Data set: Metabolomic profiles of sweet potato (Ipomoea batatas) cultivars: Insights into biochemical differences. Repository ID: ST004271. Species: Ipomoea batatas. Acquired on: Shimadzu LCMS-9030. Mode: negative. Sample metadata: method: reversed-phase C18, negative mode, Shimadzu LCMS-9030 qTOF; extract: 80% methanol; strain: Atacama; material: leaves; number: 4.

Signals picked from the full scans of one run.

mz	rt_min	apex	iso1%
675.2672	6.27	2.4e3	-
717.7448	6.27	2.0e3	58
717.8126	6.27	1.7e3	-
714.4799	6.27	1.5e3	-
714.1897	6.27	1.5e3	-
711.9579	6.27	1.3e3	-
720.9436	6.27	1.3e3	-
725.2762	6.27	1.1e3	-
721.1520	6.27	3.9e3	-
715.4727	6.27	2.2e3	-
715.6520	6.27	2.1e3	-
715.8696	6.27	1.7e3	-
718.6919	6.27	1.6e3	-
715.6872	6.27	1.6e3	-
724.1320	6.27	1.4e3	-
717.5832	6.27	1.3e3	72
676.2005	6.27	1.2e3	-
717.2237	6.27	1.1e3	-
711.7593	6.27	1.1e3	-
717.6720	6.27	1.1e3	-
751.3776	6.27	1.1e3	-
721.6727	6.27	3.2e3	-
711.2710	6.27	1.8e3	-
724.2929	6.28	3.7e3	-
920.3569	6.28	1.9e3	-
718.0847	6.28	1.8e3	65
712.2808	6.28	1.6e3	-
718.6352	6.28	1.2e3	-
713.8244	6.28	1.1e3	-
763.3774	6.28	1.0e3	-
723.5323	6.28	3.1e3	-
711.2226	6.28	1.4e3	-
714.9927	6.28	1.3e3	-
437.2316	6.28	1.1e3	-
775.2853	6.29	3.5e3	45
805.3254	6.29	2.9e3	-
713.1835	6.29	2.6e3	-
743.3465	6.29	1.9e3	48
718.0526	6.29	1.6e3	71
716.0806	6.29	1.5e3	65
